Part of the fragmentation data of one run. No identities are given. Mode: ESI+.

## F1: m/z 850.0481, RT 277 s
"m/z","int"
"185.9526","944"
"212.9159","1159"
"229.1451","1030"
"245.9352","1974"
"262.9811","1030"
"317.9471","1245"
"337.8013","1373"
"418.8994","1030"
"497.9859","1030"
"675.9800","3906"
"807.9453","1331"
"808.0059","10000"
"809.0114","1545"
"810.0310","1288"
"839.2231","1331"
"845.5378","1116"
"847.3268","987"
"850.0361","987"

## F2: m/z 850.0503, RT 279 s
"m/z","int"
"176.0635","622"
"219.0880","598"
"245.9326","742"
"265.0468","550"
"370.9043","502"
"432.9443","550"
"436.8426","694"
"474.9796","526"
"611.7300","670"
"630.7982","789"
"669.7084","550"
"675.9680","1316"
"752.5823","646"
"779.4439","502"
"786.1622","598"
"808.0001","10000"
"809.0058","1364"
"850.0520","1603"

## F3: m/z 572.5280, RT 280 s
"m/z","int"
"132.0027","1161"
"164.9893","1212"
"168.0582","1566"
"233.1891","1465"
"247.9338","1818"
"285.2191","1010"
"298.8904","1161"
"368.8819","1515"
"437.8090","1414"
"439.0855","1061"
"442.4762","1313"
"475.8011","1111"
"510.9385","1212"
"526.4585","1364"
"526.5073","10000"
"527.1875","1616"
"527.5153","2827"
"528.4796","1161"

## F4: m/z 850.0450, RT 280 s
"m/z","int"
"154.9956","1028"
"205.9543","1059"
"237.1196","997"
"247.9317","841"
"248.0793","810"
"317.9349","872"
"339.0699","654"
"340.1571","997"
"349.2144","623"
"550.8835","654"
"556.8292","717"
"583.9594","592"
"676.0110","934"
"715.2415","841"
"754.2161","966"
"808.0033","10000"
"809.0101","1371"
"809.9596","748"

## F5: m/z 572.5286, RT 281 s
"m/z","int"
"147.0014","1487"
"182.9254","1261"
"199.0496","1171"
"276.1531","1216"
"297.1041","1216"
"309.9613","1126"
"321.9284","946"
"352.9956","1126"
"402.6628","1081"
"422.2865","1081"
"431.7907","1306"
"461.4783","1126"
"465.5052","991"
"493.5195","991"
"526.5086","10000"
"542.9547","946"
"568.9348","1171"
"570.2974","1171"

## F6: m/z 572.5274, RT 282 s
"m/z","int"
"131.0045","1428"
"188.8721","752"
"293.1975","1128"
"308.2567","789"
"320.8663","714"
"337.9530","902"
"339.9349","940"
"342.9164","827"
"352.9774","902"
"374.1407","902"
"397.9794","1015"
"418.9871","940"
"467.9731","714"
"525.5649","902"
"526.5029","10000"
"527.5092","3459"
"562.0316","1090"
"565.9697","789"

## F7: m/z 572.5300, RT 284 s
"m/z","int"
"131.0022","969"
"133.0025","1718"
"233.1991","1366"
"250.9500","1278"
"262.9758","1013"
"323.2750","837"
"389.0524","1146"
"395.9844","1498"
"411.7060","1454"
"444.7583","1101"
"445.1035","925"
"501.9145","881"
"523.7559","1410"
"526.5070","10000"
"528.4881","1057"
"543.0151","1190"
"553.0391","969"
"569.3210","1057"

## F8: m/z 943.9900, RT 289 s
"m/z","int"
"127.0977","1346"
"136.9219","1154"
"173.0834","1106"
"177.0618","1394"
"258.8576","961"
"263.0580","865"
"378.8280","865"
"384.1090","961"
"402.0623","1298"
"411.8923","1827"
"490.1743","961"
"530.7302","1058"
"575.8588","961"
"717.7053","1154"
"757.8562","1346"
"826.3298","961"
"850.0234","1154"
"943.9974","10000"

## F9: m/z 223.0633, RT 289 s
"m/z","int"
"87.0878","10000"
"167.0171","7001"
"175.1447","8334"
"185.0185","3666"
"196.9856","7001"
"198.9704","4001"
"200.9705","5999"

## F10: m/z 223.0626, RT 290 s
"m/z","int"
"127.0043","3999"
"175.9852","4751"
"188.1243","10000"
"207.0364","3750"
"216.9695","6748"

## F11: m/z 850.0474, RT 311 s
"m/z","int"
"161.0158","1003"
"165.0510","690"
"173.9848","1254"
"175.9841","753"
"189.0812","847"
"248.9117","1285"
"309.9458","941"
"320.9243","972"
"397.2442","941"
"462.2473","847"
"562.7999","1348"
"675.9774","753"
"681.0436","784"
"741.3734","721"
"756.8965","878"
"808.0045","10000"
"808.9850","878"
"847.4686","815"

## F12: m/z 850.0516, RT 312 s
"m/z","int"
"245.9352","1501"
"246.9178","2372"
"270.1444","901"
"301.0817","781"
"454.1322","751"
"471.7353","991"
"482.7258","841"
"533.0593","781"
"575.7476","931"
"648.9151","811"
"690.7840","991"
"717.7450","751"
"725.1973","811"
"808.0017","10000"
"808.9503","871"
"808.9911","1261"
"829.7523","1231"
"839.7775","961"

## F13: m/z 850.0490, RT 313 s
"m/z","int"
"86.0967","2286"
"180.9753","892"
"206.9685","853"
"250.9092","1318"
"287.9110","1511"
"329.9785","853"
"367.1874","1434"
"449.9573","853"
"644.8546","1085"
"675.9814","1047"
"683.2061","1047"
"701.8525","892"
"726.1047","1860"
"744.5604","1163"
"746.2702","1511"
"808.0059","10000"
"808.9952","5503"
"824.6993","892"

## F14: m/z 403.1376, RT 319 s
"m/z","int"
"158.9142","941"
"165.0749","823"
"211.0268","588"
"258.0456","794"
"282.0889","706"
"284.0751","765"
"301.1480","676"
"315.0636","618"
"328.0903","823"
"330.0633","883"
"341.0338","1059"
"343.1217","765"
"355.0612","765"
"362.7230","912"
"373.0963","4766"
"374.0901","912"
"388.1136","941"
"403.1323","10000"

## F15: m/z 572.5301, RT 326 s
"m/z","int"
"130.9951","710"
"243.9390","651"
"254.8784","858"
"297.9390","681"
"320.9145","710"
"393.1517","858"
"406.9474","592"
"425.8973","710"
"446.8576","651"
"453.9607","681"
"476.9243","710"
"480.9770","651"
"526.5028","10000"
"527.0065","2573"
"527.9717","769"
"529.0544","740"
"547.0113","710"
"559.7835","828"

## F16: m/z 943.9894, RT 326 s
"m/z","int"
"177.0502","5365"
"225.0070","8050"
"233.9792","10000"
"364.9616","4390"
"376.1382","8050"
"413.8652","4876"
"507.4867","6830"
"535.7656","8780"
"601.3569","6096"
"717.0728","5121"
"731.7832","5851"
"760.6725","4390"
"778.2654","4635"
"806.8073","5851"
"816.8383","5121"
"840.9467","4876"
"861.5511","4876"
"865.7827","4390"

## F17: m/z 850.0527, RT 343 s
"m/z","int"
"226.9986","803"
"230.9249","870"
"244.9520","903"
"245.9392","1907"
"248.9166","870"
"340.1667","836"
"348.9652","1003"
"467.0916","836"
"479.2688","1003"
"543.7415","870"
"612.7684","1237"
"622.7546","769"
"646.8139","803"
"673.1224","1104"
"675.9962","769"
"710.0584","769"
"807.9962","10000"
"808.9951","2074"

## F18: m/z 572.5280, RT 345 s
"m/z","int"
"122.0747","966"
"130.9920","870"
"156.9928","1063"
"210.9252","966"
"277.2164","1836"
"282.9353","1014"
"327.9966","966"
"328.9452","1014"
"338.8519","1160"
"369.9123","1208"
"382.9870","1449"
"426.1441","1111"
"433.9495","1449"
"465.3970","1208"
"493.0272","1353"
"526.5062","10000"
"527.0107","2898"
"543.4930","1111"

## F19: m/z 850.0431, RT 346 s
"m/z","int"
"140.0579","1531"
"173.9866","1196"
"187.9422","1770"
"245.9267","1818"
"287.1899","1053"
"296.1253","1339"
"304.1436","1053"
"393.1345","1053"
"661.7653","1148"
"688.1543","1100"
"693.9916","1005"
"695.9125","1005"
"759.7666","1053"
"807.9975","10000"
"808.9955","3733"
"810.1024","1292"
"814.8784","1675"
"850.0522","2537"

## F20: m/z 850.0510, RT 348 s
"m/z","int"
"195.1001","561"
"209.0961","561"
"225.0048","583"
"258.9670","538"
"296.9656","561"
"319.9390","785"
"354.2528","493"
"411.9301","628"
"431.9418","740"
"461.9971","538"
"475.9947","561"
"551.7299","673"
"662.7107","605"
"675.9843","2018"
"676.7830","538"
"808.0017","10000"
"809.0109","1323"
"850.0546","1682"

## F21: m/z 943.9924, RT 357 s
"m/z","int"
"86.0890","933"
"395.1150","889"
"396.8784","933"
"419.0498","1733"
"475.9865","889"
"556.9668","1555"
"584.8578","1022"
"597.7830","933"
"617.7987","978"
"649.3082","1333"
"697.2060","889"
"777.9526","1022"
"791.2906","889"
"825.2894","889"
"838.1906","978"
"883.5856","1912"
"901.7939","1022"
"943.9957","10000"

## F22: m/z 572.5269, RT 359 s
"m/z","int"
"149.0205","1191"
"177.1060","1021"
"216.0072","851"
"291.2217","1021"
"338.8349","1021"
"353.0500","894"
"385.1890","851"
"390.2326","936"
"395.4858","1107"
"497.2549","809"
"503.1968","1107"
"508.9466","1362"
"526.5059","10000"
"527.0117","979"
"527.5201","1575"
"528.4985","1234"
"529.0098","894"
"535.5035","1660"

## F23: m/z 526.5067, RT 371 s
"m/z","int"
"221.0254","1740"
"250.9142","1740"
"299.0703","1691"
"299.8327","870"
"301.9034","628"
"336.8791","676"
"396.2881","1305"
"408.9039","1014"
"430.9059","1063"
"433.1823","1208"
"450.1655","1594"
"455.1445","676"
"458.8633","1208"
"463.0170","1353"
"463.8542","966"
"501.9592","966"
"526.5078","10000"

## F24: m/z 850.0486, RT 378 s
"m/z","int"
"86.0962","1488"
"250.1365","1395"
"274.8969","1349"
"306.8872","1256"
"338.9544","1209"
"360.9787","1302"
"409.9404","1024"
"429.9669","1209"
"470.7963","1116"
"588.8882","1581"
"675.9965","1070"
"688.7677","1395"
"729.7736","1024"
"795.9815","1768"
"808.0121","10000"
"809.0061","1116"
"846.5385","1302"
"850.0368","1209"

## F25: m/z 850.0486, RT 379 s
"m/z","int"
"181.0950","1378"
"227.9265","1289"
"232.9163","1245"
"246.9216","1555"
"250.9067","1111"
"287.9956","1022"
"352.8429","1022"
"411.9503","1111"
"433.9443","1245"
"598.8526","1378"
"657.9911","1111"
"675.9743","1245"
"724.8856","1733"
"740.9121","1022"
"782.2565","1466"
"807.9969","10000"
"809.0092","2222"
"850.0460","2578"

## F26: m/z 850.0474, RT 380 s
"m/z","int"
"151.0158","909"
"177.0030","941"
"182.9636","815"
"202.9788","878"
"226.1619","721"
"245.9336","1035"
"246.9221","659"
"264.9393","1129"
"372.8463","909"
"451.9466","878"
"452.9313","690"
"675.9610","1066"
"696.0349","847"
"699.9951","753"
"704.2830","878"
"808.0001","10000"
"809.0085","2603"
"850.0513","1473"

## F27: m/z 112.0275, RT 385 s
"m/z","int"
"75.0434","462"
"76.0132","508"
"84.0155","2050"
"84.9944","416"
"88.0045","1726"
"89.0010","817"
"93.0198","10000"
"97.0084","1803"
"98.0079","2834"
"99.0182","2666"
"100.0158","955"
"100.9896","524"
"103.0246","339"
"106.0141","2820"
"107.0111","2898"
"109.0046","447"
"109.0180","493"
"112.0291","6934"

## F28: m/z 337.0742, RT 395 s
"m/z","int"
"135.0010","794"
"149.0102","541"
"166.0943","939"
"230.9816","903"
"261.1152","1083"
"262.9897","867"
"276.0374","794"
"296.1505","614"
"297.9433","614"
"299.9583","1227"
"314.7167","614"
"314.8817","505"
"337.0770","10000"

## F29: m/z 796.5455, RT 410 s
"m/z","int"
"132.9844","2308"
"133.0853","10000"
"148.0821","1846"
"177.0993","1846"
"191.1031","3154"
"210.1329","2308"
"221.1387","2924"
"233.1892","3461"
"263.1356","2308"
"303.8625","1846"
"307.7876","2693"
"435.2188","1846"
"623.8011","2078"
"646.9937","2001"
"667.3955","2231"
"779.5077","3925"
"780.5147","2693"
"785.4564","2924"

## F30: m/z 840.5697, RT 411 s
"m/z","int"
"119.0863","2350"
"130.9428","1200"
"131.0643","1801"
"133.0906","2350"
"147.0804","1500"
"177.1004","1350"
"219.1252","1200"
"244.1177","1150"
"397.2474","1200"
"485.3022","1250"
"524.7474","1150"
"585.4064","1200"
"594.0873","1150"
"701.7488","1200"
"752.0394","2150"
"823.5470","1851"
"824.5804","1350"
"840.5758","10000"

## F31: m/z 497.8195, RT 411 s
"m/z","int"
"89.0596","10000"
"133.0839","4275"
"134.0902","3064"
"173.0961","2581"
"174.0874","2903"
"177.1122","4194"
"188.1066","2742"
"199.1232","3628"
"240.1178","3225"
"254.1401","3306"
"304.1997","3628"
"325.2512","3064"
"327.1987","4517"
"476.3011","4517"
"478.3128","6211"
"486.8294","3145"
"489.3000","4919"
"495.2622","2903"

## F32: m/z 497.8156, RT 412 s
"m/z","int"
"89.0602","10000"
"133.0827","10000"
"147.0807","3989"
"155.0972","3452"
"177.1151","7441"
"210.1151","5596"
"221.1359","8335"
"232.1288","5537"
"254.1386","6431"
"261.1267","3333"
"265.1609","7261"
"276.1550","6489"
"315.2149","4048"
"326.2118","4285"
"327.2047","3452"
"370.2299","3215"
"489.3051","5835"
"489.8028","7681"

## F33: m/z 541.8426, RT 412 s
"m/z","int"
"89.0594","9673"
"133.0837","10000"
"188.1003","4146"
"221.1395","5791"
"232.1291","7959"
"243.1467","3354"
"254.1396","8486"
"276.1551","6777"
"304.1981","3552"
"345.7436","3486"
"393.2052","4343"
"437.2357","3750"
"498.5029","4736"
"507.4993","7041"
"530.8521","7305"
"531.3500","4473"
"533.3233","3882"
"533.8347","3420"

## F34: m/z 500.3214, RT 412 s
"m/z","int"
"89.0603","6456"
"102.0648","2777"
"124.0785","4097"
"133.0837","10000"
"164.1019","2292"
"177.1111","6597"
"210.1140","3748"
"221.1352","3819"
"232.1325","8399"
"233.2048","2777"
"254.1420","8752"
"326.2133","2361"
"337.2281","2221"
"349.1814","2429"
"437.2373","2361"
"489.2976","2847"
"489.8014","2292"
"497.7835","3956"

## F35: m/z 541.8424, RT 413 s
"m/z","int"
"89.0576","10000"
"124.0815","2932"
"133.0825","9287"
"177.1082","4399"
"188.1035","4355"
"210.1153","4844"
"221.1337","4399"
"232.1275","3511"
"243.1547","3467"
"370.2307","3733"
"371.2257","2932"
"498.4920","6665"
"507.4974","6089"
"508.0003","3379"
"508.8387","2888"
"533.3295","6001"
"533.8370","3823"
"541.8409","5820"

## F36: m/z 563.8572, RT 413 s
"m/z","int"
"89.0592","6089"
"124.0780","1666"
"133.0842","10000"
"152.1281","1775"
"155.1111","1703"
"191.1054","2211"
"199.1213","1631"
"210.1130","1848"
"221.1420","2283"
"232.1322","1775"
"243.1539","3550"
"254.1431","1884"
"327.2065","2102"
"388.2458","1703"
"552.8604","4348"
"553.8777","1992"
"555.3457","3008"
"563.8537","3479"

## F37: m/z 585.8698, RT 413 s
"m/z","int"
"89.0596","4238"
"133.0842","10000"
"177.1102","5977"
"178.1095","2610"
"199.1194","2283"
"233.1289","2010"
"243.1537","2010"
"298.1682","2717"
"473.7664","1902"
"525.2910","2935"
"526.3132","2119"
"569.3101","4512"
"575.3726","2065"
"577.3535","3533"
"577.8650","4512"
"582.3725","2119"
"583.3906","1902"
"585.8654","8154"

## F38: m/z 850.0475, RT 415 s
"m/z","int"
"124.0415","1111"
"133.0205","1200"
"327.9448","1600"
"360.9370","1245"
"412.2289","1200"
"429.9554","1378"
"460.2252","1111"
"471.2353","1111"
"471.9622","1466"
"534.8495","1111"
"599.1890","1289"
"808.0015","10000"
"808.9918","2400"
"809.9763","1155"
"846.5017","1733"
"846.6039","1111"
"847.5164","2578"
"850.0513","1155"

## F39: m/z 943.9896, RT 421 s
"m/z","int"
"86.0953","1089"
"135.0005","806"
"293.0220","1169"
"388.8710","847"
"449.8323","766"
"449.9077","887"
"470.9113","847"
"494.9091","847"
"621.7762","968"
"682.5336","968"
"697.1474","927"
"774.6259","1210"
"807.9377","1169"
"809.8104","806"
"810.9645","1210"
"842.9123","1210"
"870.4987","1049"
"943.9929","10000"

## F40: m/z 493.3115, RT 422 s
"m/z","int"
"156.0283","1012"
"177.1158","1215"
"220.9661","445"
"222.1510","729"
"243.0817","607"
"254.1419","891"
"330.9649","729"
"336.9889","850"
"346.9787","810"
"419.2525","850"
"461.0097","891"
"473.2844","567"
"475.4920","607"
"493.3133","10000"

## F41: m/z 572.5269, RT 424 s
"m/z","int"
"175.0945","2959"
"245.9294","2240"
"277.2123","3040"
"286.0064","3279"
"288.9097","2080"
"303.2174","3521"
"339.9790","2639"
"370.6817","2639"
"370.8624","2720"
"431.9560","2720"
"453.0374","2159"
"466.1222","2159"
"526.5082","10000"
"527.0053","3359"
"528.2189","4480"
"535.5042","2561"
"545.9394","2321"
"559.3782","2240"

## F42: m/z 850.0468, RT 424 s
"m/z","int"
"152.0126","886"
"239.1128","734"
"271.1780","836"
"307.9748","734"
"337.9430","937"
"340.9568","836"
"408.9866","709"
"434.8039","658"
"543.9718","684"
"583.9734","658"
"707.9548","684"
"708.8000","658"
"709.0229","658"
"711.3328","810"
"808.0016","10000"
"808.9496","836"
"845.5261","785"
"846.5207","2279"

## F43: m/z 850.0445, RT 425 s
"m/z","int"
"212.9131","959"
"235.9630","1061"
"245.9433","1884"
"254.9720","822"
"294.9718","959"
"299.9217","1884"
"315.9724","925"
"406.8624","856"
"449.9644","993"
"509.2779","959"
"675.9802","1233"
"681.8292","891"
"696.0222","959"
"807.9938","10000"
"809.0129","3767"
"845.5375","1061"
"846.5247","1233"
"850.0412","1301"

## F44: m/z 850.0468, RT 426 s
"m/z","int"
"219.9203","721"
"245.9254","1051"
"248.9235","931"
"319.9407","721"
"338.1059","751"
"359.9358","961"
"504.5236","991"
"543.9614","1111"
"548.9717","841"
"576.9916","1171"
"600.9882","811"
"737.2202","751"
"744.3051","901"
"782.4128","841"
"807.9980","10000"
"808.9678","1111"
"845.4952","991"
"846.5154","1231"

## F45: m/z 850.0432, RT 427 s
"m/z","int"
"231.0488","881"
"246.9157","920"
"254.9751","1265"
"282.9240","958"
"317.9501","843"
"360.9270","996"
"376.9061","843"
"450.8188","1111"
"494.8679","843"
"575.4769","1073"
"675.9872","1609"
"695.9620","843"
"696.9798","1073"
"807.9937","10000"
"808.0844","1149"
"809.0067","2299"
"845.5275","996"
"846.5336","1302"

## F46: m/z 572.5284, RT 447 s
"m/z","int"
"89.0606","2673"
"121.0671","3069"
"166.9894","3464"
"227.1245","2278"
"233.1863","5347"
"277.2139","2871"
"278.1983","2079"
"395.4815","3564"
"409.1673","2278"
"433.9199","2079"
"447.2294","2773"
"451.4816","2079"
"497.5060","2178"
"526.4952","8711"
"527.0007","4653"
"544.7478","2178"
"559.3786","10000"
"560.3903","2377"

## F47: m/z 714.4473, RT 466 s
"m/z","int"
"133.0885","167"
"199.0906","252"
"201.0770","181"
"229.1297","186"
"287.1486","286"
"288.1476","162"
"301.1779","224"
"303.1434","295"
"315.1746","152"
"375.1908","419"
"463.2491","205"
"479.2484","257"
"487.7881","233"
"693.4595","200"
"710.4940","395"
"711.5161","181"
"712.5153","190"
"714.4478","10000"

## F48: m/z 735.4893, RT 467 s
"m/z","int"
"89.0589","2627"
"133.0769","2676"
"149.0948","2474"
"166.0898","1616"
"221.1364","1465"
"233.1907","2273"
"259.2098","1869"
"277.2180","3586"
"283.1725","1515"
"304.2310","1818"
"321.2358","1566"
"327.2002","1818"
"359.2017","1768"
"411.3041","1515"
"647.4337","1919"
"670.4058","1515"
"686.3807","1515"
"735.4965","10000"

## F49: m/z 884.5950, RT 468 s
"m/z","int"
"108.0740","918"
"117.0864","1049"
"121.0647","820"
"131.0464","1180"
"133.0869","2852"
"149.1006","853"
"151.0709","984"
"166.0916","885"
"175.0944","984"
"191.1034","918"
"233.1832","2722"
"247.2002","1410"
"277.2192","3706"
"278.2310","1147"
"867.5778","1639"
"868.6027","1573"
"869.5804","885"
"884.5911","10000"

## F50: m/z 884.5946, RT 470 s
"m/z","int"
"89.0591","2107"
"130.9996","979"
"147.0762","920"
"158.9416","891"
"233.1877","1810"
"234.1913","1572"
"255.1333","831"
"277.2170","891"
"307.9947","771"
"331.8601","920"
"351.1905","771"
"387.2012","861"
"609.8625","891"
"771.9548","712"
"781.2451","891"
"794.0111","861"
"867.5574","831"
"884.5999","10000"

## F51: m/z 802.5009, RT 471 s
"m/z","int"
"215.0872","304"
"224.9392","325"
"229.1034","315"
"232.0895","564"
"234.1878","325"
"277.2179","738"
"278.2169","477"
"343.1976","304"
"391.1955","369"
"435.1889","412"
"463.2603","390"
"483.1743","315"
"551.2939","445"
"669.9476","488"
"781.5173","423"
"798.5505","1387"
"799.5486","412"
"802.5023","10000"

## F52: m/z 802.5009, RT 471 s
"m/z","int"
"121.0672","247"
"155.0676","283"
"174.0701","237"
"179.0974","338"
"199.0979","384"
"216.1054","274"
"259.1082","228"
"271.1794","292"
"278.2239","247"
"287.1439","484"
"288.1498","256"
"463.2452","365"
"513.1279","256"
"635.2466","237"
"786.7941","256"
"798.5526","858"
"799.5550","621"
"802.4979","10000"

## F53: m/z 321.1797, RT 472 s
"m/z","int"
"135.0789","684"
"145.0154","899"
"160.0543","756"
"161.0736","863"
"189.0414","684"
"205.1101","1151"
"207.0558","1547"
"233.0732","756"
"251.0820","1079"
"270.9376","684"
"299.0627","720"
"300.0624","576"
"302.9330","935"
"305.2658","648"
"306.2735","648"
"307.0683","1007"
"319.1450","720"
"321.1815","10000"

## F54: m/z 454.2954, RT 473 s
"m/z","int"
"89.0639","4226"
"107.0552","5493"
"143.0688","4788"
"149.0112","4648"
"165.0916","7886"
"166.0897","3943"
"191.1027","4084"
"199.1206","3804"
"243.1207","6196"
"271.9557","4365"
"277.2072","3943"
"283.1766","5635"
"287.6846","4648"
"433.9781","3943"
"437.3541","4788"
"445.2754","5776"
"451.2914","10000"
"452.2845","5352"

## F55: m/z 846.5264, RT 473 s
"m/z","int"
"88.0460","780"
"128.9537","780"
"198.9573","887"
"199.1021","860"
"235.2020","860"
"277.2154","1209"
"279.9095","887"
"300.0616","860"
"348.1660","887"
"435.2167","968"
"693.9983","995"
"807.9193","1048"
"808.0111","2716"
"809.0142","1076"
"841.5580","833"
"842.5898","2205"
"843.5627","780"
"846.5240","10000"

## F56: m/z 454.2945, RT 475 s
"m/z","int"
"90.0619","4907"
"148.0807","6228"
"163.0236","4719"
"210.1202","4719"
"221.1366","5472"
"233.1896","5852"
"259.2109","5660"
"260.1677","6419"
"261.0869","4907"
"277.3488","6796"
"278.8737","5472"
"284.1356","4907"
"293.1601","5284"
"351.9068","5096"
"449.2854","6228"
"450.2816","7173"
"451.3110","10000"
"452.2970","6605"

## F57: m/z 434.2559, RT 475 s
"m/z","int"
"89.0594","3020"
"121.0621","1250"
"133.0744","1666"
"166.0856","1632"
"199.1227","1007"
"203.0714","833"
"216.9589","1007"
"277.2205","903"
"280.0380","1354"
"287.1405","972"
"317.1987","972"
"320.9951","1007"
"350.9286","1077"
"354.3058","1042"
"367.2042","2327"
"431.2447","1320"
"432.2587","1389"
"434.2562","10000"

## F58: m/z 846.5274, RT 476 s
"m/z","int"
"229.9800","570"
"272.1536","665"
"299.9253","1188"
"317.1244","689"
"322.9093","546"
"328.8962","713"
"359.1969","618"
"391.1974","784"
"424.1752","618"
"510.7928","713"
"523.9619","570"
"807.9352","784"
"808.0107","3444"
"825.5455","689"
"842.5818","2518"
"843.5920","808"
"844.3561","736"
"846.5289","10000"

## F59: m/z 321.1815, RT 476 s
"m/z","int"
"82.0668","1256"
"130.9324","1005"
"131.0020","1407"
"134.0431","1608"
"152.0598","1407"
"187.0256","1105"
"225.0647","1105"
"233.0674","854"
"251.0764","1407"
"275.1945","1407"
"277.0905","1105"
"278.0968","1206"
"299.6811","1508"
"303.1502","2261"
"303.3388","1458"
"321.1855","10000"

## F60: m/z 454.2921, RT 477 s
"m/z","int"
"89.0616","2942"
"121.0620","2773"
"133.0823","7061"
"147.0858","2354"
"166.0885","5293"
"177.1115","4539"
"188.0999","2688"
"199.1237","2688"
"258.9677","2269"
"259.1422","3025"
"271.1317","2354"
"277.2135","2773"
"296.9982","2185"
"314.1739","2437"
"323.1956","2269"
"423.1691","2269"
"451.2855","8486"
"452.3042","10000"

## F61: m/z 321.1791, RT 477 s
"m/z","int"
"96.0809","762"
"111.0803","807"
"153.0640","1166"
"185.1290","897"
"214.9096","986"
"226.1341","628"
"226.9317","628"
"226.9548","1256"
"234.1755","673"
"248.9364","942"
"282.0009","673"
"299.0603","673"
"299.6705","1570"
"300.9444","493"
"319.1859","1525"
"321.1812","10000"

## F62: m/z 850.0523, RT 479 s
"m/z","int"
"227.1269","535"
"245.8950","557"
"277.1666","713"
"316.1792","579"
"437.9015","713"
"524.2966","690"
"581.9864","646"
"612.3309","690"
"613.9935","779"
"801.4983","623"
"808.0081","3452"
"808.9933","668"
"809.0574","668"
"845.5293","2294"
"846.5254","10000"
"847.5234","3765"
"848.3076","623"
"848.5036","735"

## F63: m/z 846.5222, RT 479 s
"m/z","int"
"133.0874","472"
"207.0192","630"
"228.1228","420"
"233.0601","560"
"282.2072","420"
"507.2123","490"
"523.2681","507"
"544.9390","490"
"675.9438","699"
"713.4647","472"
"773.4400","664"
"802.0156","595"
"807.9990","2849"
"809.0307","630"
"825.5668","595"
"842.5864","2081"
"843.5335","577"
"846.5248","10000"

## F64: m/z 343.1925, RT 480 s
"m/z","int"
"89.0573","384"
"173.0443","743"
"181.0353","312"
"183.0735","480"
"207.0572","600"
"219.1262","480"
"249.0237","792"
"252.9835","528"
"256.8744","1031"
"263.0073","432"
"285.2532","935"
"298.1505","504"
"326.9935","432"
"341.2504","336"
"343.1942","10000"

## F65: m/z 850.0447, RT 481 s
"m/z","int"
"181.1320","522"
"230.9251","542"
"235.1449","580"
"236.9713","561"
"246.9263","638"
"359.9558","522"
"387.2191","696"
"693.5330","619"
"808.0059","3367"
"809.0056","754"
"843.4160","542"
"845.4385","600"
"845.5165","2688"
"846.5264","10000"
"847.5383","1876"
"847.5945","561"
"848.5312","1354"
"850.0474","851"

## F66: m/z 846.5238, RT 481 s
"m/z","int"
"133.0957","681"
"135.0907","560"
"183.0912","584"
"243.1175","681"
"273.0871","754"
"330.9911","632"
"375.1876","632"
"563.9874","584"
"568.2884","584"
"583.9836","632"
"595.3346","827"
"751.7739","730"
"757.7481","608"
"773.4484","1071"
"808.0113","4087"
"842.5731","1387"
"843.5616","681"
"846.5236","10000"

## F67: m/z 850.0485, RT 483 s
"m/z","int"
"220.9719","568"
"245.9474","528"
"263.0888","411"
"320.0825","548"
"359.0974","724"
"419.2086","450"
"583.9571","411"
"596.3500","470"
"606.8542","587"
"735.8417","411"
"783.0402","489"
"807.9983","4502"
"809.0125","743"
"845.5147","1898"
"846.5244","10000"
"847.4684","685"
"847.5199","2505"
"850.0517","1037"

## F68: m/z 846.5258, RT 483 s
"m/z","int"
"142.0311","668"
"180.0517","745"
"218.0763","1028"
"247.9346","925"
"257.1411","694"
"289.1214","694"
"391.1797","797"
"480.0447","900"
"494.7838","720"
"497.7756","643"
"532.9307","925"
"753.3243","745"
"807.9956","4830"
"808.9901","668"
"842.5828","771"
"843.5628","848"
"844.5069","694"
"846.5244","10000"

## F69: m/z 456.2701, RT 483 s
"m/z","int"
"113.1227","1401"
"157.0821","1449"
"166.0869","3879"
"175.0965","1495"
"186.1175","1589"
"188.0856","1355"
"188.1016","1309"
"288.8969","1401"
"298.8993","1401"
"326.2044","1449"
"367.2053","1168"
"370.8673","1355"
"389.2236","1495"
"389.7178","2617"
"419.1840","1168"
"443.2625","1262"
"453.7785","2803"
"456.2643","10000"

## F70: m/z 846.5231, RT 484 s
"m/z","int"
"127.0347","923"
"147.0825","714"
"235.1960","1102"
"245.9413","1191"
"344.8764","1012"
"375.1964","1131"
"479.2573","893"
"560.3744","953"
"675.9741","1340"
"695.9861","1042"
"735.2031","1131"
"807.9957","4614"
"809.0272","1102"
"842.3928","833"
"842.5595","2441"
"842.5952","2174"
"843.5779","744"
"846.5330","10000"

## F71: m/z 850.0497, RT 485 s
"m/z","int"
"129.0555","698"
"161.0300","723"
"175.9909","723"
"245.9299","1938"
"310.8782","698"
"335.2256","646"
"433.9407","672"
"640.7895","775"
"676.0099","775"
"730.9575","1085"
"807.9999","6719"
"809.0250","698"
"845.5148","2351"
"846.5339","10000"
"846.6744","801"
"847.5267","2764"
"848.5464","1163"
"850.0602","905"

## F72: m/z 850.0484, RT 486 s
"m/z","int"
"199.0929","749"
"215.1358","595"
"227.1225","617"
"234.9703","925"
"301.1723","617"
"375.1768","595"
"400.8633","661"
"448.1568","595"
"531.8793","925"
"713.0120","639"
"736.5161","595"
"805.0241","617"
"807.9914","4934"
"809.0171","881"
"845.5303","2136"
"846.5297","10000"
"847.5224","1807"
"848.5457","661"

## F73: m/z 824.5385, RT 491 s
"m/z","int"
"103.0562","692"
"117.1018","667"
"175.0952","692"
"233.1637","1013"
"233.1898","2444"
"246.9360","790"
"257.1542","617"
"277.2158","1729"
"277.2519","642"
"315.1686","741"
"321.2390","864"
"371.2272","617"
"461.0773","741"
"712.4179","815"
"727.5392","642"
"728.9197","914"
"822.4394","667"
"824.5309","10000"

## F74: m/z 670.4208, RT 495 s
"m/z","int"
"171.0623","658"
"188.0604","389"
"215.0877","449"
"246.1004","538"
"257.1368","439"
"259.1164","299"
"262.0906","329"
"331.1741","419"
"375.2282","329"
"391.1896","389"
"419.2318","329"
"435.2112","399"
"448.9607","399"
"458.9025","309"
"597.3136","1067"
"598.3115","349"
"667.4379","389"
"670.4208","10000"

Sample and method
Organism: Citrus sinensis
Instrument: maXis 4G
Material: leaf
Extract: ethanol (100%)
Dataset: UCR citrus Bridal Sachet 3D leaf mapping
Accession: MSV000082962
